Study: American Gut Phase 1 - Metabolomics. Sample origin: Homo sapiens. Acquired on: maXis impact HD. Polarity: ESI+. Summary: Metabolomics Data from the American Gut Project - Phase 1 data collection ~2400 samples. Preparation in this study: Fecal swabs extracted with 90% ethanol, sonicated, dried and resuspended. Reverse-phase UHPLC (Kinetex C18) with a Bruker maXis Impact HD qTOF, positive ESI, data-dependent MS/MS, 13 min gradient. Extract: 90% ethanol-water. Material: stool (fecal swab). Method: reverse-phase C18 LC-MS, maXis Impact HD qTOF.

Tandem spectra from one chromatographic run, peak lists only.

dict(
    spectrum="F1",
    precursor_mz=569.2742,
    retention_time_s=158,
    mass_to_charge=[105.0701, 116.0286, 126.0869, 140.0683, 161.0387, 176.0538, 177.1040, 204.9418, 238.9083, 262.0947, 271.0290, 298.1631, 298.9667, 314.9953, 332.1413, 349.0867, 365.1566, 387.1704, 425.1423, 433.1946, 437.2413, 447.5497, 462.6828, 471.7827, 479.0738, 507.2354, 514.0952, 514.8231, 522.8373, 523.1780, 524.8557, 560.0479, 566.2778, 566.3086, 567.2913, 569.2780],
    i=[75, 94, 81, 110, 100, 72, 81, 78, 66, 88, 72, 69, 100, 110, 75, 132, 85, 100, 75, 94, 72, 85, 60, 75, 116, 100, 91, 81, 88, 103, 116, 147, 69, 72, 122, 1000]
)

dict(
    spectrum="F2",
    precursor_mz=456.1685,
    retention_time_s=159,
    mass_to_charge=[110.0713, 122.0731, 123.0783, 124.0869, 130.0616, 146.0386, 167.0952, 173.0890, 248.9022, 253.1116, 254.1815, 265.1082, 283.1222, 284.1248, 285.1118, 453.2059, 454.2095, 456.1676],
    i=[92, 106, 140, 233, 42, 41, 42, 60, 41, 77, 43, 89, 1000, 160, 51, 634, 215, 563]
)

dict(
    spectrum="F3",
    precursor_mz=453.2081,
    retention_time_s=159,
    mass_to_charge=[110.0683, 122.0680, 123.0756, 124.0873, 144.0442, 145.0498, 187.0589, 200.0293, 202.0989, 221.1399, 225.1152, 232.0992, 265.1058, 282.1232, 283.1213, 284.1190, 362.2026, 374.1961, 393.2069, 451.2133, 453.2090],
    i=[23, 69, 34, 76, 25, 23, 27, 19, 20, 28, 19, 19, 44, 20, 94, 26, 17, 17, 24, 415, 1000]
)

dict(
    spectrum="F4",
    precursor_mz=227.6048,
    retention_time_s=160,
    mass_to_charge=[89.0582, 101.0560, 104.0305, 104.9782, 105.0396, 108.0377, 112.0873, 131.0834, 133.0136, 138.0428, 139.0514, 142.9992, 145.0161, 161.0059, 161.0664, 163.0318, 163.1042, 163.8311, 163.9420, 174.0676, 181.1037, 182.0764, 183.0777, 189.0460, 202.8703, 205.0898, 207.0560, 207.0863, 208.0934, 209.1203, 218.0993],
    i=[180, 176, 115, 119, 102, 163, 88, 81, 95, 112, 430, 81, 430, 68, 227, 153, 58, 98, 122, 102, 102, 92, 542, 254, 108, 1000, 420, 115, 71, 71, 129]
)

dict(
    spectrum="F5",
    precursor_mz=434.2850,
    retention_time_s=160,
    mass_to_charge=[89.0589, 133.0848, 177.1103, 221.1375, 415.2530, 416.2571, 417.2600, 432.2798],
    i=[260, 334, 180, 77, 1000, 220, 58, 343]
)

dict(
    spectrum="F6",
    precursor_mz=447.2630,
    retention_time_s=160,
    mass_to_charge=[87.0407, 89.0582, 103.0385, 131.0685, 133.0848, 147.0618, 175.0948, 177.1116, 191.0896, 221.1387, 383.2226, 393.2108, 411.2198, 429.2329, 430.2381, 431.2302, 447.2630],
    i=[49, 271, 348, 93, 218, 65, 58, 205, 55, 87, 49, 126, 40, 1000, 235, 67, 210]
)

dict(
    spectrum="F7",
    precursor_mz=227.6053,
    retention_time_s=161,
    mass_to_charge=[81.0677, 113.0204, 113.0568, 139.0457, 144.0896, 145.0177, 146.9547, 156.1066, 160.0571, 161.0657, 163.0253, 163.9382, 180.0998, 183.0754, 190.0470, 190.9607, 193.0556, 193.0844, 196.0870, 204.9655, 205.0377, 205.0890, 206.0154, 208.1102, 211.1673, 221.0672, 225.0653, 226.0284, 226.0860],
    i=[112, 148, 126, 121, 112, 264, 103, 121, 148, 498, 354, 184, 117, 1000, 121, 117, 99, 112, 318, 90, 117, 816, 76, 175, 94, 94, 108, 184, 76]
)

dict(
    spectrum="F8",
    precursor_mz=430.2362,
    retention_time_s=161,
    mass_to_charge=[89.0591, 103.0373, 133.0847, 177.1112, 221.1343, 265.1647, 415.2528, 416.2571],
    i=[457, 50, 381, 228, 47, 43, 1000, 130]
)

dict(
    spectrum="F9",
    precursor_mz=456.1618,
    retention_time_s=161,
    mass_to_charge=[83.9575, 110.0701, 122.0756, 123.0813, 124.0852, 130.0689, 132.0410, 144.0447, 174.0502, 182.1213, 192.9866, 221.1407, 224.0915, 233.1088, 246.1057, 250.2694, 253.1064, 254.1118, 265.1091, 282.1103, 283.0892, 283.1212, 284.1232, 285.1187, 321.0112, 331.2112, 339.1989, 345.7119, 352.9709, 375.1570, 395.2008, 422.7200, 432.0927, 453.1440, 453.2163, 454.2184],
    i=[88, 194, 88, 260, 566, 57, 42, 194, 75, 46, 46, 143, 44, 60, 59, 48, 59, 71, 352, 121, 81, 923, 253, 46, 51, 55, 49, 59, 77, 51, 51, 57, 86, 77, 1000, 271]
)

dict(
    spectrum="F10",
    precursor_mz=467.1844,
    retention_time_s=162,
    mass_to_charge=[277.1009, 349.1769, 407.1915, 465.1964, 467.1903],
    i=[42, 41, 136, 1000, 299]
)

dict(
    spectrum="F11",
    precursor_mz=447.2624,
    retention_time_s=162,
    mass_to_charge=[87.0425, 89.0580, 103.0378, 131.0700, 133.0833, 147.0644, 175.0975, 177.1113, 191.0954, 221.1355, 235.1177, 323.1697, 341.1814, 383.2285, 385.2183, 393.2030, 411.2268, 429.2330, 430.2296, 447.2674],
    i=[87, 212, 615, 98, 300, 99, 43, 218, 114, 50, 90, 54, 61, 75, 44, 127, 70, 1000, 353, 162]
)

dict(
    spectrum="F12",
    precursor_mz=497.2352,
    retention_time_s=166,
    mass_to_charge=[149.0940, 172.1301, 203.0561, 217.0961, 230.0875, 253.0660, 280.1695, 322.1585, 325.0486, 359.7921, 369.1106, 373.0307, 381.0965, 393.0671, 437.2077, 439.2383, 457.3000, 494.2712, 495.1803, 495.2424, 497.2339],
    i=[20, 12, 12, 11, 18, 16, 16, 17, 14, 19, 12, 20, 19, 18, 14, 12, 11, 12, 12, 277, 1000]
)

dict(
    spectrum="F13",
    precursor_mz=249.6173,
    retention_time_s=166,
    mass_to_charge=[100.9947, 119.0811, 120.0473, 124.9933, 126.0429, 129.1337, 145.0157, 153.0002, 161.0141, 161.0651, 163.0225, 166.0423, 174.0738, 177.0450, 182.0687, 184.0832, 188.0837, 189.0407, 193.0238, 196.0831, 197.0464, 205.0620, 205.0893, 207.0563, 209.0175, 209.9684, 218.0979, 227.1019, 233.0657, 235.0610],
    i=[133, 113, 137, 215, 133, 82, 430, 78, 117, 445, 102, 125, 117, 141, 106, 102, 82, 594, 117, 129, 102, 133, 438, 715, 106, 121, 164, 1000, 402, 106]
)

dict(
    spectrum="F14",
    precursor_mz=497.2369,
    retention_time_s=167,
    mass_to_charge=[437.2372, 495.2411, 497.2361],
    i=[85, 1000, 364]
)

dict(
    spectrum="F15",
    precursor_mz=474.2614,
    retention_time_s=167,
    mass_to_charge=[89.0589, 103.0377, 133.0851, 177.1102, 221.1355, 459.2786, 460.2820],
    i=[450, 64, 428, 199, 83, 1000, 131]
)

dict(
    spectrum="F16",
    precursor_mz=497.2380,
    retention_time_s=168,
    mass_to_charge=[437.2365, 495.2411, 497.2420],
    i=[118, 1000, 97]
)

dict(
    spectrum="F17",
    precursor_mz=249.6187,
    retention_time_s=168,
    mass_to_charge=[118.9746, 126.0869, 129.0701, 132.1007, 132.9870, 139.0495, 145.0116, 161.0626, 164.9909, 191.0501, 191.0672, 195.1375, 197.0578, 227.0987, 243.0354],
    i=[612, 490, 612, 592, 367, 572, 449, 694, 388, 388, 367, 469, 674, 1000, 572]
)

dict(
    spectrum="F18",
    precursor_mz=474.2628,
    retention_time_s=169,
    mass_to_charge=[89.0591, 103.0375, 133.0844, 134.0879, 147.0667, 163.0971, 177.1094, 191.0917, 192.0948, 221.1365, 264.8769, 265.1621, 353.2258, 371.2309, 415.2505, 459.2777, 460.2834, 474.2614],
    i=[479, 255, 690, 49, 66, 42, 217, 108, 47, 124, 40, 89, 58, 60, 49, 1000, 135, 106]
)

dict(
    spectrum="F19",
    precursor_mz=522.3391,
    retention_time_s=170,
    mass_to_charge=[89.0591, 133.0847, 177.1111, 221.1371, 265.1639, 503.3060, 504.3090, 505.3090, 520.3323],
    i=[312, 420, 196, 73, 44, 1000, 255, 47, 931]
)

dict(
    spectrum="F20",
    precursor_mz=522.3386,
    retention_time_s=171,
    mass_to_charge=[89.0588, 133.0849, 177.1109, 221.1365, 265.1632, 503.3061, 504.3094, 505.3127, 520.3325, 522.3380],
    i=[413, 476, 238, 71, 52, 1000, 254, 67, 979, 52]
)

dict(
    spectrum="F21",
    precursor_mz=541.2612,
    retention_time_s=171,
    mass_to_charge=[93.0681, 148.0726, 173.1365, 183.1185, 195.0683, 204.0683, 247.0495, 257.0880, 275.0871, 315.0208, 325.9790, 330.1714, 337.0695, 348.1187, 384.9329, 397.0440, 398.1454, 409.1577, 415.0157, 419.1211, 448.9520, 452.1245, 452.9519, 453.0958, 479.9592, 481.2675, 495.2726, 496.0441, 503.0985, 521.9963, 525.2922, 526.1478, 533.0709, 534.2179, 539.2663, 541.2616],
    i=[10, 10, 8, 13, 11, 8, 8, 7, 7, 10, 7, 10, 10, 9, 8, 12, 7, 12, 8, 8, 11, 11, 9, 10, 10, 22, 7, 8, 7, 12, 8, 7, 7, 11, 165, 1000]
)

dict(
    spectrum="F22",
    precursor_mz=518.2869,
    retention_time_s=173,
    mass_to_charge=[89.0591, 103.0374, 133.0846, 177.1111, 221.1360, 265.1655, 503.3059, 504.3107],
    i=[367, 54, 449, 199, 72, 40, 1000, 187]
)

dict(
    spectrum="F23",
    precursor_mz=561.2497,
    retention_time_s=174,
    mass_to_charge=[81.0702, 89.0587, 113.0577, 134.0729, 173.0176, 177.1408, 182.0970, 186.1004, 214.1454, 215.0896, 221.0771, 239.0871, 263.1260, 284.1005, 291.0496, 297.0823, 300.2794, 303.1890, 308.0538, 314.0761, 328.8934, 333.1575, 341.1364, 345.0465, 394.1995, 398.0486, 406.2109, 445.2230, 499.2651, 503.3081, 506.2113, 515.0737, 518.2177, 547.3310, 559.2026, 561.2490],
    i=[58, 87, 60, 71, 54, 71, 49, 69, 58, 58, 49, 121, 54, 80, 67, 49, 65, 65, 78, 58, 71, 67, 51, 49, 49, 54, 49, 47, 51, 56, 60, 85, 58, 51, 54, 1000]
)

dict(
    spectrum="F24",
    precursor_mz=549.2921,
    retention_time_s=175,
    mass_to_charge=[87.0427, 89.0587, 90.0621, 103.0370, 133.0849, 134.0878, 177.1105, 221.1364, 223.1513, 265.1622, 309.1838, 353.2128, 371.2262, 459.2834, 503.3055, 531.2586, 547.3309, 549.2955],
    i=[88, 787, 64, 85, 963, 55, 639, 207, 48, 102, 53, 44, 56, 47, 64, 90, 1000, 52]
)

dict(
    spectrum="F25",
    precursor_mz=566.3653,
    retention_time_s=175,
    mass_to_charge=[89.0590, 133.0848, 177.1109, 221.1369, 547.3322, 548.3367, 564.3587, 566.3660],
    i=[204, 238, 118, 43, 633, 145, 1000, 64]
)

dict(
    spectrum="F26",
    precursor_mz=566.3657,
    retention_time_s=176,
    mass_to_charge=[89.0589, 133.0850, 177.1109, 547.3323, 548.3355, 564.3590, 566.3652],
    i=[217, 235, 113, 600, 161, 1000, 58]
)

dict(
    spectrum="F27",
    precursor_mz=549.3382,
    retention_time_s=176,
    mass_to_charge=[87.0425, 89.0590, 131.0697, 133.0848, 134.0883, 175.0949, 177.1108, 178.1147, 221.1367, 265.1630, 309.1882, 397.2471, 459.2788, 503.3036, 547.3324, 549.3365],
    i=[51, 743, 68, 911, 60, 50, 510, 61, 173, 105, 67, 40, 46, 51, 1000, 54]
)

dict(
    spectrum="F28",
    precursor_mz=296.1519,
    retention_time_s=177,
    mass_to_charge=[80.9474, 89.0566, 124.1204, 124.9672, 128.0697, 133.0949, 140.0531, 142.0351, 145.0633, 163.0717, 176.1051, 190.8652, 207.0549, 225.0483, 228.1037, 233.1498, 243.0903, 245.0334, 250.1181, 251.0811, 254.1366, 274.1041, 281.0815, 291.0259, 293.1485, 294.1281, 296.1521],
    i=[72, 69, 50, 82, 84, 79, 74, 69, 60, 77, 67, 60, 94, 57, 55, 55, 50, 62, 65, 79, 57, 65, 82, 45, 82, 107, 1000]
)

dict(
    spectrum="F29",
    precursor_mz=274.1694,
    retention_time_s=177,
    mass_to_charge=[89.0580, 102.0643, 126.0855, 133.0866, 155.1023, 156.0607, 156.1362, 177.1128, 197.9956, 202.9185, 205.0733, 206.9978, 221.1449, 227.1050, 237.1720, 265.1734, 274.1681],
    i=[480, 237, 124, 1000, 345, 158, 169, 458, 232, 136, 130, 153, 175, 119, 102, 130, 666]
)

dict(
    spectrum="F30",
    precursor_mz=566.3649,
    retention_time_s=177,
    mass_to_charge=[89.0587, 133.0847, 177.1111, 547.3319, 548.3362, 549.3365, 564.3591, 566.3634],
    i=[310, 326, 148, 596, 148, 41, 1000, 62]
)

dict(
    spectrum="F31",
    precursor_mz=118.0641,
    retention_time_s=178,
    mass_to_charge=[116.9715, 117.0561, 118.0648, 118.0844],
    i=[36, 128, 1000, 630]
)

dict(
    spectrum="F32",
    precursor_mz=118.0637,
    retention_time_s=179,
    mass_to_charge=[116.0660, 118.0637],
    i=[63, 1000]
)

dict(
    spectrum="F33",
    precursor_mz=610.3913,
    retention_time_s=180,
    mass_to_charge=[89.0587, 133.0848, 177.1112, 591.3589, 592.3630, 608.3851, 610.3931],
    i=[242, 282, 114, 456, 106, 1000, 80]
)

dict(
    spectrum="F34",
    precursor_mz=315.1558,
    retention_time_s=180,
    mass_to_charge=[89.0583, 90.0494, 107.0828, 124.0833, 133.0874, 144.0786, 145.0205, 153.0714, 161.0641, 162.9839, 163.0302, 165.9141, 166.0887, 171.0972, 188.1016, 189.0417, 196.0838, 199.1234, 207.0510, 210.1151, 218.8665, 221.1331, 227.1073, 233.0670, 240.1102, 250.8740, 251.0802, 263.1481, 271.1277, 277.0942, 285.9973, 293.0698, 293.1379, 307.1701, 313.1072, 315.1567],
    i=[131, 18, 21, 40, 37, 32, 23, 37, 19, 23, 45, 21, 51, 20, 37, 73, 56, 19, 30, 36, 19, 40, 23, 99, 76, 19, 90, 19, 39, 72, 19, 21, 36, 39, 21, 1000]
)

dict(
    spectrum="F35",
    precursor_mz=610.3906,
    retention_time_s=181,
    mass_to_charge=[89.0589, 133.0848, 177.1107, 591.3593, 592.3621, 608.3859, 610.3904],
    i=[166, 189, 88, 442, 115, 1000, 62]
)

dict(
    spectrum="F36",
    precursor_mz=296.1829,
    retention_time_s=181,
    mass_to_charge=[80.0518, 87.0446, 89.0580, 90.0659, 91.0803, 102.0667, 111.0717, 124.0789, 125.1301, 133.0845, 135.0843, 142.0910, 155.0980, 176.1009, 177.1135, 199.1211, 221.1409, 222.1378, 227.0845, 233.0185, 256.0616, 263.0025, 267.1767, 277.2084, 283.1799],
    i=[147, 71, 1000, 91, 43, 493, 136, 297, 65, 870, 82, 119, 188, 80, 327, 95, 56, 69, 76, 56, 56, 69, 41, 69, 61]
)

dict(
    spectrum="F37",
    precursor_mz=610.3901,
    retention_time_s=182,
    mass_to_charge=[89.0585, 133.0844, 177.1105, 591.3586, 592.3605, 608.3846, 610.3909],
    i=[168, 215, 104, 493, 132, 1000, 77]
)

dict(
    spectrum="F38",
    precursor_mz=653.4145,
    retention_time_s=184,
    mass_to_charge=[87.0441, 89.0585, 133.0845, 175.0954, 177.1112, 221.1389, 265.1656, 309.1877, 485.3001, 547.3343, 635.3839, 636.3859, 637.3898, 653.4113],
    i=[104, 811, 981, 69, 418, 83, 69, 64, 40, 45, 827, 310, 100, 1000]
)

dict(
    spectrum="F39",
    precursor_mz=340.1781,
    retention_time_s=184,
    mass_to_charge=[87.0443, 89.0597, 133.0846, 135.0005, 144.0730, 166.0871, 173.0668, 177.1070, 182.0722, 184.1187, 188.1043, 193.0953, 205.8844, 208.0656, 211.0092, 223.1426, 230.9843, 237.0901, 253.0383, 256.9339, 265.0473, 274.1512, 281.0710, 292.1230, 323.0976, 329.6879, 338.1735, 340.1767],
    i=[11, 39, 39, 16, 15, 15, 13, 20, 15, 20, 30, 14, 16, 20, 13, 11, 12, 14, 16, 12, 11, 20, 10, 17, 15, 18, 37, 1000]
)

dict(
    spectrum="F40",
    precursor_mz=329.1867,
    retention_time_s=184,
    mass_to_charge=[89.0589, 90.0627, 111.0953, 133.0263, 133.0844, 144.0773, 148.8976, 151.0650, 152.9255, 153.1834, 155.1020, 162.0553, 164.0141, 166.0889, 168.8570, 175.0954, 177.1106, 179.1230, 187.9339, 188.1018, 199.0991, 199.1265, 210.1160, 221.1367, 222.1371, 232.1277, 247.0764, 267.0856, 307.0433],
    i=[1000, 74, 87, 58, 364, 834, 74, 61, 71, 58, 98, 66, 58, 348, 69, 55, 533, 129, 87, 224, 100, 69, 295, 108, 74, 169, 69, 95, 77]
)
